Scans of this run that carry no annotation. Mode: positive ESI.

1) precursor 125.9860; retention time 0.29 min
large, > 33 %	40.9694	42.0205	58.9304	84.9650
small, ≤ 8 %	41.0032	42.0543	84.9993

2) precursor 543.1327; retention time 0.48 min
large, > 33 %	543.1329
medium, 8–33 %	381.0833
small, ≤ 8 %	200.9726	252.9685	311.8673	365.0978	381.1393	381.8850	389.0363	403.0504	490.0284	525.7833	539.8691	540.0411	540.5521	540.9940

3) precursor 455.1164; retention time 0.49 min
large, > 33 %	455.1172
medium, 8–33 %	112.8955
small, ≤ 8 %	321.1081	452.5382

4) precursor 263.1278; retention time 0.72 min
large, > 33 %	157.1012	161.0962	171.0800	185.0947	187.0749	203.1053	227.1062	263.1305
medium, 8–33 %	43.0183	131.0840	142.0787	145.0999	149.0939	159.0801	173.0955	196.0478	201.1269	245.1173

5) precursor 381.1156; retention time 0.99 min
large, > 33 %	69.0325	105.0674	106.0615	115.9833	119.0459	156.9611	183.1158	228.0885
medium, 8–33 %	68.9989	253.0981	253.1167
small, ≤ 8 %	105.1228	106.0990	106.1151	119.1037	228.1214

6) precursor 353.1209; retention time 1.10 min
large, > 33 %	83.0489	83.0860	133.0280	137.9640
medium, 8–33 %	83.1118	99.0520	243.0756	252.2217	258.0623
small, ≤ 8 %	110.9773	133.0878	252.2516	258.1029

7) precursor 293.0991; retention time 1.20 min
large, > 33 %	68.9625	86.0975	91.0533
medium, 8–33 %	56.9643	91.1018	114.9952	119.0479	161.0679
small, ≤ 8 %	68.9911

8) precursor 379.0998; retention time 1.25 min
large, > 33 %	70.0653	111.9431	211.0857	342.7350
medium, 8–33 %	102.0701	126.9462
small, ≤ 8 %	111.9954	332.9405

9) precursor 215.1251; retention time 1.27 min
large, > 33 %	55.9324	56.9419	99.9761	197.0649
medium, 8–33 %	41.0367	41.0433	128.1710
small, ≤ 8 %	41.0541	56.9806	77.1033	197.1111

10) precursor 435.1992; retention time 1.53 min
large, > 33 %	95.0489	107.0454	145.0263	215.0728	307.0724
medium, 8–33 %	97.0264	120.0826	152.1048	154.1194	190.0831	198.8346	210.0793	239.1545	245.0564	259.1020	269.0682	284.0811	417.5119

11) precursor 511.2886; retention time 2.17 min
large, > 33 %	511.2867
medium, 8–33 %	147.0796	205.0136	251.0886	259.0765	349.2357	393.1143
small, ≤ 8 %	57.0672	120.0435	185.0427	225.1284	253.0807	277.1396	285.1088	286.0409	299.1030	392.2258	509.1328

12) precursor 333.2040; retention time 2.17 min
large, > 33 %	41.0371	69.0684	70.0635	81.0686	85.0636	95.0842	118.0846	223.0980
medium, 8–33 %	41.0511	142.0801	157.0966	199.1202
small, ≤ 8 %	69.0797	81.1110	157.1247	223.1493	223.1777	288.3109

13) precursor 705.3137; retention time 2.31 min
large, > 33 %	553.2402	554.2482	641.2602
medium, 8–33 %	504.2142	552.2350	623.2483	673.2874	705.3111
small, ≤ 8 %	232.0799	285.1197	287.1003	424.2543	507.3046	555.2547	672.2760	674.2897	687.4240	693.2371

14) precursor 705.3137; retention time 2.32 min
large, > 33 %	489.1854	504.2124	538.2217
medium, 8–33 %	152.1065	248.1389	267.0880	297.1588	325.1139	466.2269	488.1776	505.2112	523.1928	525.2057	536.2382	539.2263	549.2261	552.2266	554.2511

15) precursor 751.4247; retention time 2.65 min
large, > 33 %	751.4241
medium, 8–33 %	491.2616	501.2300
small, ≤ 8 %	92.0577	97.0277	97.0658	119.0850	121.0679	121.1000	176.0726	215.0718	243.0844	273.1813	283.1506	307.2277	492.2637	589.3719	705.3780

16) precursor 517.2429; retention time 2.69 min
large, > 33 %	83.0097	111.0410	157.1008	179.0829	249.0887
medium, 8–33 %	111.0047	267.0997	327.1554	355.1491
small, ≤ 8 %	121.1014	125.0575	142.0784	179.1344	239.1029	245.2258	250.0892	307.2261	415.1705

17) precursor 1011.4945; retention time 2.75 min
large, > 33 %	327.1568	517.2415
medium, 8–33 %	111.0414	179.0830	249.0885	267.0993	267.1352	355.1517	415.1734
small, ≤ 8 %	83.0098	157.1010	328.1600	518.2451

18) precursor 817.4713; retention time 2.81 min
large, > 33 %	817.4710
small, ≤ 8 %	186.2187	261.1070	307.2252	323.1583	517.2440	594.1955	669.2831	680.3640	724.4982	742.2510	749.1484	771.1669	785.2661	785.2951	812.2251	812.4216

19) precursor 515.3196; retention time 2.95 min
large, > 33 %	83.0474	515.3187
medium, 8–33 %	65.0377	69.0333	177.0540
small, ≤ 8 %	41.0382	43.0526	55.0525	69.0919	81.0319	87.0414	111.0646	185.0438	197.8646	209.0768	265.1070	475.0509	485.8730

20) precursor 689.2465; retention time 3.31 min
large, > 33 %	689.2467
small, ≤ 8 %	69.0445	229.1561	309.1038	394.1032	407.1667	602.2361	604.2532	625.2486	629.2164	655.8139	656.7297	657.1822	657.2512	661.2451	662.7463	666.2573	671.2632

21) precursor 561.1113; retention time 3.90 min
large, > 33 %	87.0421	121.0999	153.0398	333.1982	368.1342
medium, 8–33 %	59.9107	121.1417	247.1519	251.1143	291.2767	357.0634	439.2975	457.2775	494.6784	504.2245
small, ≤ 8 %	251.1468	291.3047	333.2377

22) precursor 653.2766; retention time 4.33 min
large, > 33 %	579.2230	579.2590
medium, 8–33 %	465.2290	479.2081	480.2543	503.2437	517.2240	535.2339	535.2699	580.2584
small, ≤ 8 %	421.2338	479.2408	551.2668	561.2175	561.2455	580.2312	593.2723	594.2844

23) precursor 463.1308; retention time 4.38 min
large, > 33 %	223.0638	281.0515	297.0824	355.0703	371.1011
medium, 8–33 %	149.0445	429.0884
small, ≤ 8 %	167.0547	207.0320	223.1372	224.0640	266.9988	282.0518	297.1682	298.0830	341.0182	372.1028	445.1219

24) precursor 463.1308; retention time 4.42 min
large, > 33 %	223.0634	281.0513	297.0823	355.0696	371.1008
medium, 8–33 %	149.0446
small, ≤ 8 %	167.0557	207.0320	223.1375	224.0657	267.0016	282.0531	298.0832	341.0178	356.0690	372.1013	429.0887	445.1198

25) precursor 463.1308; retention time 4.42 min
large, > 33 %	223.0640	281.0513
medium, 8–33 %	73.0464	149.0445	207.0323	266.9987	341.0179	355.0700
small, ≤ 8 %	223.1205	224.0654	281.1335	282.0519	297.0826

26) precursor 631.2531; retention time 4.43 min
large, > 33 %	537.2249	581.2151
medium, 8–33 %	499.2135	509.2310	522.2027	533.2566	540.2113	555.2360	557.2162	572.2388	587.2618	631.2519
small, ≤ 8 %	482.2081	483.2541	499.2449	511.2511	571.2314	582.2215

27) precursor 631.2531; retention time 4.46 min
large, > 33 %	537.2266	581.2162
medium, 8–33 %	460.2254	499.2098	509.2288	533.2545	540.2136	555.2366	571.2335	572.2406	587.2609	631.2521
small, ≤ 8 %	433.2408	482.2065	491.2460	511.2454	526.1993	557.2177

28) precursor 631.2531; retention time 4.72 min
large, > 33 %	73.0466	537.2260	581.2164
medium, 8–33 %	74.0456	207.0310	223.0638	224.0651	250.9661	266.9985	281.0515	282.0532	341.0178	355.0676	356.0713	488.2533	522.2002	569.2510
small, ≤ 8 %	476.2560

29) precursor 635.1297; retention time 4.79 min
large, > 33 %	516.2156	575.2292	635.1285
medium, 8–33 %	61.0493	187.1490	203.1436	203.1774	226.0634	273.1785	430.1766	462.2434	475.1998	488.2181	515.2071	520.2450	533.2174	575.2659	576.2397

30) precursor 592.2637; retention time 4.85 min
large, > 33 %	533.2548	592.2637
medium, 8–33 %	460.2260	461.2347	488.2522	505.2231	532.2417
small, ≤ 8 %	431.1878	433.2362	459.2171	459.2484	474.2399	475.2439	476.2568	487.2477	492.2499	564.2376	565.2808

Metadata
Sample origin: Thapsia garganica
Preparation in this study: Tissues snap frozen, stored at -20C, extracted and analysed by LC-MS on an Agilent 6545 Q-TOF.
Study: Thapsia Chemical Defense
